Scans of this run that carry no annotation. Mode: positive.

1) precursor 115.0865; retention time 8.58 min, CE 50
peaks <- data.frame(mz = c(115.087, 97.076, 70.065, 65.997),
  rel_int = c(9, 2, 100, 2))

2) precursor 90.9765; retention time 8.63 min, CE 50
peaks <- data.frame(mz = c(87.358),
  rel_int = c(100))

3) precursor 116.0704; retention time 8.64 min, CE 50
peaks <- data.frame(mz = c(116.071, 70.065),
  rel_int = c(20, 100))

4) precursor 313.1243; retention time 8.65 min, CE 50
peaks <- data.frame(mz = c(313.124, 232.079, 182.214, 119.105, 62.982),
  rel_int = c(100, 26, 19, 20, 62))

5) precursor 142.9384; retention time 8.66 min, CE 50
peaks <- data.frame(mz = c(120.868, 86.096, 78.081, 72.081, 45.023),
  rel_int = c(42, 100, 54, 62, 39))

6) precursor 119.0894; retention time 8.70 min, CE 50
peaks <- data.frame(mz = c(103.054, 91.054, 73.084, 72.081, 56.058),
  rel_int = c(34, 28, 100, 38, 30))

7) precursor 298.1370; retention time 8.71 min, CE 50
peaks <- data.frame(mz = c(298.139, 277.851, 234.122, 60.893),
  rel_int = c(100, 90, 91, 81))

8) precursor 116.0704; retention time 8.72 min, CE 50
peaks <- data.frame(mz = c(116.070, 70.065),
  rel_int = c(22, 100))

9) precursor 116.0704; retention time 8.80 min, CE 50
peaks <- data.frame(mz = c(116.070, 70.065),
  rel_int = c(20, 100))

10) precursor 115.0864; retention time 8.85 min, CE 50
peaks <- data.frame(mz = c(115.087, 98.060, 85.034, 70.065, 57.032),
  rel_int = c(10, 2, 2, 100, 2))

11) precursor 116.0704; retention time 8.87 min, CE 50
peaks <- data.frame(mz = c(116.071, 70.065),
  rel_int = c(20, 100))

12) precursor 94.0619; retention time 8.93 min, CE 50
peaks <- data.frame(mz = c(94.066, 62.957, 59.324, 47.053, 42.540),
  rel_int = c(10, 6, 6, 100, 6))

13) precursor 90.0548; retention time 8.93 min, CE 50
peaks <- data.frame(mz = c(90.055, 44.049),
  rel_int = c(7, 100))

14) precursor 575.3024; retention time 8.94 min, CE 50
peaks <- data.frame(mz = c(232.348, 228.439, 228.408, 139.409, 113.426, 76.925, 71.924, 70.065),
  rel_int = c(10, 19, 100, 11, 13, 12, 12, 11))

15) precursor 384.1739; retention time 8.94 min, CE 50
peaks <- data.frame(mz = c(384.177, 340.147, 271.089, 170.042, 112.128, 70.065, 65.898),
  rel_int = c(80, 100, 80, 80, 51, 57, 46))

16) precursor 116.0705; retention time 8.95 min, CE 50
peaks <- data.frame(mz = c(116.070, 70.065),
  rel_int = c(20, 100))

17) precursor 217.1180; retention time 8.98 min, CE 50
peaks <- data.frame(mz = c(217.118, 70.065),
  rel_int = c(2, 100))

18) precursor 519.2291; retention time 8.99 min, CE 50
peaks <- data.frame(mz = c(488.514, 174.114, 86.096, 71.047),
  rel_int = c(92, 95, 100, 77))

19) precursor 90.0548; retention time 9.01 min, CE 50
peaks <- data.frame(mz = c(90.055, 44.049),
  rel_int = c(5, 100))

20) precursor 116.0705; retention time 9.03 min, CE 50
peaks <- data.frame(mz = c(116.070, 70.065),
  rel_int = c(20, 100))

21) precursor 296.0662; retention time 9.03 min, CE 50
peaks <- data.frame(mz = c(207.019, 144.983, 141.971, 128.987),
  rel_int = c(100, 52, 65, 35))

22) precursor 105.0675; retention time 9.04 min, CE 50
peaks <- data.frame(mz = c(87.063, 75.064, 74.060, 58.037, 57.053, 56.049, 42.042),
  rel_int = c(2, 5, 2, 11, 100, 37, 2))

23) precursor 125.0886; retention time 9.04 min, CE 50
peaks <- data.frame(mz = c(125.089, 57.053, 56.050, 46.063),
  rel_int = c(68, 100, 63, 53))

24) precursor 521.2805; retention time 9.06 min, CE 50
peaks <- data.frame(mz = c(294.627, 228.430, 228.398, 122.168, 86.097, 56.347),
  rel_int = c(7, 100, 49, 7, 13, 8))

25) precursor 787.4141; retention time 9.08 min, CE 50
peaks <- data.frame(mz = c(686.285, 257.404, 228.537, 228.484, 228.438, 228.390, 228.341, 228.296, 227.516, 224.472, 102.072, 94.819, 94.751),
  rel_int = c(18, 18, 18, 18, 100, 81, 23, 20, 16, 15, 16, 18, 17))

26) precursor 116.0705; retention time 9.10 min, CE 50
peaks <- data.frame(mz = c(116.070, 70.065),
  rel_int = c(20, 100))

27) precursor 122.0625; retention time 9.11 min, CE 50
peaks <- data.frame(mz = c(104.071, 74.060, 57.033, 56.049),
  rel_int = c(88, 7, 70, 100))

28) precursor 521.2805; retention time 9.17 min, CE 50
peaks <- data.frame(mz = c(462.026, 247.066, 121.867, 70.065),
  rel_int = c(81, 83, 80, 100))

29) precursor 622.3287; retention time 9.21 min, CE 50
peaks <- data.frame(mz = c(618.638, 579.963, 183.163, 70.065),
  rel_int = c(50, 52, 45, 100))

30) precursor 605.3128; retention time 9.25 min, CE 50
peaks <- data.frame(mz = c(228.429, 228.398, 173.218, 131.704, 124.899, 82.665, 67.013, 65.195),
  rel_int = c(100, 31, 18, 16, 16, 17, 17, 14))

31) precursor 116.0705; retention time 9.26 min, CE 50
peaks <- data.frame(mz = c(116.071, 70.065),
  rel_int = c(22, 100))

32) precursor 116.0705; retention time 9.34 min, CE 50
peaks <- data.frame(mz = c(116.071, 70.065),
  rel_int = c(21, 100))

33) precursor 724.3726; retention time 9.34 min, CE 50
peaks <- data.frame(mz = c(724.368, 451.197, 394.172, 283.140, 226.119, 158.092, 115.087),
  rel_int = c(100, 20, 12, 22, 10, 9, 37))

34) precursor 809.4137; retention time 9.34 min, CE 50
peaks <- data.frame(mz = c(770.148, 671.792, 540.137, 481.188, 454.230, 357.178, 197.111, 187.108, 155.082, 127.087, 101.071, 86.097),
  rel_int = c(38, 37, 30, 35, 100, 61, 30, 58, 39, 78, 37, 30))

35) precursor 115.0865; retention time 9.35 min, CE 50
peaks <- data.frame(mz = c(115.087, 110.297, 70.065, 56.146, 53.824, 44.563, 43.051),
  rel_int = c(7, 2, 100, 2, 2, 2, 2))

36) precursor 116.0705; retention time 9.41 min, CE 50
peaks <- data.frame(mz = c(116.070, 70.065),
  rel_int = c(21, 100))

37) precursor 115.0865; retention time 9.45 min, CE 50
peaks <- data.frame(mz = c(115.087, 70.065, 57.638, 54.919, 44.133, 41.838, 40.688),
  rel_int = c(7, 100, 2, 2, 2, 2, 2))

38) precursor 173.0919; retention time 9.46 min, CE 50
peaks <- data.frame(mz = c(173.092, 70.065),
  rel_int = c(4, 100))

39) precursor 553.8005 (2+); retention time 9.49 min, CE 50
peaks <- data.frame(mz = c(835.485, 228.441, 228.389, 194.110, 187.108, 155.082, 143.118, 135.454, 127.087),
  rel_int = c(33, 92, 91, 28, 81, 64, 100, 27, 67))

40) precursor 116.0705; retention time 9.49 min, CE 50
peaks <- data.frame(mz = c(116.071, 70.065),
  rel_int = c(20, 100))

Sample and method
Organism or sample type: Escherichia coli
Mass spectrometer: Thermo Orbitrap Exploris 240
Sample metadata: material: culture supernatant; time: 4 h; strain: clinical isolate; dose: 4x MIC
Title: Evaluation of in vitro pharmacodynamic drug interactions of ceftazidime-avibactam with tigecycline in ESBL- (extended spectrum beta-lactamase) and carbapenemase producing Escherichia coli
